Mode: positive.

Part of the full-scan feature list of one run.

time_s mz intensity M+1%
442 225.911 6.0e3 -
442 125.985 3.0e4 -
442 110.008 6.1e3 -
442 143.958 6.1e3 -
443 184.985 7.9e3 -
443 489.360 6.3e3 -
443 142.978 6.5e3 -
443 361.234 1.3e4 -
443 305.243 7.4e3 -
444 217.104 7.5e3 -
444 428.335 6.4e3 29
444 735.419 3.5e4 41
444 496.341 1.4e4 19
445 530.293 9.4e3 -
445 450.288 5.7e3 -
445 492.571 4.4e4 8
445 320.330 9.3e3 22
445 530.298 9.2e3 -
445 492.744 7.3e3 -
445 516.342 1.2e4 15
445 733.399 8.5e3 41
446 538.387 4.0e4 24
446 574.310 8.2e3 -
446 536.408 4.9e4 -
447 560.371 2.0e4 26
447 435.182 7.9e3 29
447 726.554 6.4e3 -
447 556.371 6.2e3 -
447 351.218 3.5e4 30
447 329.576 3.4e4 28
447 558.390 3.2e4 33
447 293.224 2.5e4 23
447 383.166 1.5e4 26
447 756.545 1.0e4 32
447 215.179 9.5e3 -
447 259.166 9.4e3 -
447 269.224 8.9e3 -
447 413.266 8.9e3 -
447 717.416 8.8e3 46
447 115.053 7.3e3 -
447 723.436 7.0e3 -
447 273.183 6.4e3 -
447 354.291 6.2e3 -
447 582.372 5.8e3 -
448 540.340 1.2e4 20
448 128.061 7.6e3 -
448 389.182 7.3e3 25
448 669.417 6.7e3 35
448 584.403 9.5e3 28
449 305.248 4.2e4 19
449 502.326 1.2e4 -
449 562.422 2.2e4 27
449 313.272 1.1e4 -
449 199.187 8.3e3 -
450 310.309 1.2e4 -
450 241.883 1.1e4 -
450 280.096 1.1e4 -
451 214.090 4.6e4 13
451 229.142 6.0e3 -
451 146.980 5.9e3 -
451 256.263 2.8e4 19
452 293.180 6.4e3 -
452 334.205 6.3e3 -
452 219.210 2.3e4 15
452 311.151 1.7e4 25
452 352.177 1.7e4 21
452 255.232 9.0e3 -
452 318.227 6.2e3 -
452 494.318 7.0e3 -
453 719.910 3.5e4 19
453 307.127 2.2e4 17
453 720.048 2.1e4 55
454 455.183 7.1e3 -
454 721.190 6.7e3 -
454 633.518 7.9e3 44
454 757.375 7.1e3 -
454 443.250 6.6e3 -
454 510.317 1.6e4 20
454 411.181 9.5e3 -
454 378.297 8.0e3 -
454 354.294 7.3e3 -
454 522.357 6.7e3 -
455 327.216 4.3e4 33
455 718.029 3.9e4 37
455 207.138 3.4e4 13
455 739.389 2.9e4 -
455 245.227 2.3e4 19
455 147.044 2.0e4 -
455 712.452 1.8e4 -
455 115.055 1.7e4 -
455 223.170 1.6e4 -
455 740.482 1.5e4 -
455 177.164 1.2e4 -
455 175.148 1.0e4 -
455 346.274 1.0e4 -
455 713.447 9.6e3 -
455 105.070 9.3e3 -
455 510.448 8.6e3 36
455 119.085 7.8e3 -
455 719.169 7.0e3 -
455 157.101 6.6e3 -
455 173.132 6.4e3 -
455 241.197 6.2e3 -
455 231.173 5.8e3 -
455 534.311 5.8e3 -
455 118.066 3.8e4 -
455 517.289 3.3e4 -
455 552.329 3.2e4 30
455 359.166 3.0e4 20
455 687.389 2.2e4 43
455 669.416 2.2e4 36
455 245.224 2.1e4 -
455 461.204 2.1e4 22
455 217.158 2.0e4 -
455 128.062 1.8e4 -
455 752.553 1.6e4 -
455 417.199 1.5e4 23
455 131.085 1.5e4 -
455 249.185 1.5e4 20
455 605.548 1.4e4 44
455 171.117 1.4e4 -
455 185.131 1.3e4 -
455 627.533 1.3e4 -
455 209.152 1.2e4 -
455 135.116 1.2e4 -
455 603.533 1.2e4 44
455 496.339 1.1e4 31
455 91.054 1.1e4 -
455 546.356 1.1e4 25
455 507.246 1.0e4 -
455 121.101 1.0e4 -
455 191.180 1.0e4 23
455 161.096 9.9e3 -
455 609.489 9.2e3 42
455 193.122 9.0e3 -
455 145.101 8.8e3 -
455 163.148 8.7e3 -
455 129.069 8.4e3 -
455 137.132 8.3e3 -
455 443.255 8.2e3 -
455 614.449 8.2e3 34
455 151.149 8.0e3 -
455 117.070 7.9e3 -
455 133.101 7.8e3 -
455 308.718 7.8e3 -
455 167.105 7.8e3 -
455 149.094 7.5e3 -
455 271.282 7.0e3 -
455 419.254 6.5e3 -
455 367.185 6.5e3 -
455 776.528 6.3e3 -
455 243.210 6.2e3 -
455 143.085 6.1e3 -
455 675.430 2.4e4 39
455 203.180 1.6e4 20
455 189.127 1.1e4 -
455 755.373 1.0e4 39
455 553.329 9.2e3 -
455 788.606 6.7e3 -
455 213.163 6.4e3 -
455 187.147 6.2e3 -
455 231.176 6.1e3 -
456 365.182 1.3e4 -
456 676.430 9.8e3 21
456 592.470 9.1e3 -
456 803.525 8.1e3 -
456 574.309 7.1e3 -
456 358.164 6.6e3 -
456 790.559 5.7e3 -
456 502.329 3.1e4 20
456 313.273 3.4e4 19
456 715.662 2.0e4 -
456 876.573 6.3e3 -
457 282.281 3.9e4 -
457 731.368 2.9e4 32
457 732.365 1.0e4 -
457 544.372 1.1e4 -
457 425.286 1.7e4 21
458 217.104 7.8e3 -
459 385.182 8.6e3 -
459 353.233 6.4e3 -
459 123.091 6.0e3 -
459 387.183 4.3e4 22
459 369.208 3.6e4 19
459 313.259 2.9e4 21
459 331.590 7.4e3 -
459 247.167 7.0e3 -
460 437.194 1.5e4 -
460 391.199 7.3e3 -
460 443.217 2.5e4 -
460 506.359 2.1e4 30
460 574.385 2.0e4 28
460 511.202 1.1e4 25
460 610.420 9.1e3 34
460 417.239 8.3e3 -
460 689.399 7.1e3 42
460 757.389 6.4e3 45
460 546.486 1.4e4 42
460 121.101 9.4e3 -
460 852.551 8.0e3 -
460 835.660 7.6e3 -
460 724.509 7.6e3 -
460 677.451 7.4e3 45
461 175.148 2.7e4 17
461 734.566 1.9e4 -
461 465.237 1.8e4 -
461 147.116 1.8e4 -
461 149.132 1.7e4 -
461 163.148 1.7e4 -
461 485.264 1.5e4 -
461 179.143 1.5e4 -
461 105.069 1.2e4 -
461 259.242 1.2e4 -
461 588.438 1.1e4 36
461 135.117 1.1e4 -
461 876.576 1.1e4 -
461 119.085 1.1e4 -
461 165.126 1.1e4 -
461 830.558 9.2e3 -
461 740.563 8.2e3 -
461 303.219 7.8e3 34
461 768.565 7.5e3 -
461 744.569 6.9e3 -
461 425.136 6.8e3 -
461 528.340 6.4e3 -
461 461.201 4.5e4 -
461 832.578 3.9e4 -
461 806.566 3.8e4 39
461 161.132 2.3e4 -
461 189.163 2.2e4 -
461 133.101 1.7e4 -
461 518.322 1.6e4 20
461 207.175 1.6e4 17
461 758.563 1.5e4 -
461 221.227 1.3e4 -
461 344.242 1.3e4 31
461 543.479 1.3e4 38
461 403.281 1.3e4 -
461 507.246 1.3e4 -
461 753.538 1.3e4 75
461 774.544 1.2e4 -
461 723.494 1.0e4 -
461 739.571 9.9e3 -
461 91.054 9.5e3 -
461 341.162 8.6e3 -
461 788.622 8.2e3 26
461 350.274 8.0e3 -
461 459.247 7.4e3 -
461 336.169 7.1e3 -
461 561.489 7.0e3 -
461 181.160 6.6e3 -
461 95.085 6.2e3 -
461 550.427 5.8e3 -
461 319.195 4.1e4 18
461 727.567 3.8e4 32
461 703.573 3.0e4 43
461 263.530 2.2e4 -
461 193.159 1.9e4 -
461 705.587 1.5e4 41
461 776.509 1.0e4 -
461 818.597 9.9e3 50
461 338.346 9.1e3 -
461 109.101 8.8e3 -
461 489.360 8.4e3 -
461 533.264 7.3e3 -
461 123.116 7.0e3 -
461 167.143 6.8e3 -
461 219.210 6.8e3 -
461 151.112 6.1e3 -
461 414.270 5.7e3 -
462 766.567 2.0e4 37
462 707.376 1.8e4 35
462 834.595 1.8e4 -
462 798.541 1.3e4 -
462 639.386 1.2e4 37
462 614.452 1.2e4 35
462 360.221 9.8e3 -
462 730.530 9.2e3 32
462 775.362 7.2e3 45
462 941.608 7.2e3 61
462 511.278 6.6e3 -
462 785.570 6.5e3 -
462 792.585 6.0e3 36
462 447.248 4.1e4 -
462 752.530 3.5e4 -
462 335.166 3.4e4 -
462 393.200 2.9e4 19
462 782.851 1.9e4 -
462 627.432 1.6e4 -
462 833.583 1.5e4 -
462 876.562 1.2e4 51
462 600.399 1.1e4 33
462 261.130 8.8e3 -
462 578.421 7.2e3 -
462 544.335 7.1e3 -
462 413.267 2.5e4 -
462 407.255 1.8e4 29
462 854.562 9.6e3 -
462 824.555 8.0e3 -
462 448.258 6.7e3 -
462 339.289 4.4e4 23
462 778.535 2.6e4 32
462 850.551 2.3e4 42
462 357.299 2.1e4 -
462 565.313 1.3e4 28
462 379.280 6.4e3 -
463 621.439 1.2e4 -
463 626.418 1.0e4 -
463 631.380 6.9e3 -
463 353.266 1.8e4 -
463 369.300 6.0e3 -
464 485.361 9.2e3 30
464 354.278 6.6e3 -
464 415.234 9.2e3 26
464 185.115 8.4e3 -
465 583.325 2.1e4 -
467 554.319 7.0e3 28
467 196.314 6.8e3 -
467 492.347 6.7e3 -
467 210.128 1.2e4 19
468 512.501 3.3e4 33
468 538.479 5.8e3 -
468 104.107 1.6e4 6
468 256.263 6.0e3 -
468 331.262 4.7e4 18
468 375.226 4.2e4 20
468 387.182 1.1e4 24
469 484.471 1.0e4 31
469 247.244 2.5e4 -
469 441.250 1.3e4 23
469 247.241 2.3e4 -
469 582.370 7.2e3 -
470 558.352 4.2e4 26
470 537.355 3.8e4 -
470 494.316 1.0e4 -
470 580.332 8.3e3 -
470 713.442 6.1e3 -
471 600.401 4.2e4 29
471 351.226 4.0e4 19
471 289.254 2.3e4 19
471 645.298 1.4e4 27
471 559.364 9.8e3 -
471 766.565 7.4e3 32
471 271.242 7.0e3 -
471 626.394 6.0e3 -
471 345.208 1.2e4 21
471 753.532 9.9e3 -
471 850.549 8.7e3 -
471 419.216 7.8e3 -
471 834.596 6.3e3 -
471 726.507 1.1e4 -
472 539.349 2.6e4 24
472 483.244 6.0e3 27
472 371.098 3.1e4 33
472 355.070 2.7e4 -
472 356.069 8.0e3 -
472 833.581 7.0e3 -
472 165.990 1.2e4 -
473 229.142 7.0e3 -
473 98.961 1.8e4 -
473 91.506 1.7e4 -
474 444.332 1.8e4 26
474 125.086 1.7e4 -
474 166.102 5.8e3 -
474 236.073 5.7e3 -
474 665.464 8.2e3 -
475 90.508 4.3e4 -
475 125.085 1.8e4 -
475 141.984 3.9e4 17
475 99.513 1.4e4 -
475 105.954 8.8e3 -
475 620.436 3.9e4 -
475 488.357 3.2e4 -
475 184.986 1.6e4 8
475 217.104 1.0e4 -
476 565.364 2.9e4 29
476 143.959 1.0e4 -
476 653.318 2.1e4 27
476 140.996 1.5e4 -
476 428.334 9.6e3 31
476 100.957 7.9e3 -
476 166.106 6.6e3 -
477 472.362 8.5e3 -
477 667.559 7.8e3 47
477 604.433 5.9e3 -
478 494.763 3.1e4 11
478 516.572 2.7e4 -
478 494.877 1.8e4 -
478 495.888 6.0e3 -
479 473.300 2.7e4 23
479 322.347 2.2e4 23
479 340.355 7.5e3 -
479 626.401 5.7e3 -
479 536.406 3.8e4 -
479 558.386 1.6e4 42
479 788.605 6.2e3 -
479 730.535 2.3e4 35
480 726.509 1.2e4 -
480 387.198 7.8e3 23
480 125.985 3.1e4 -
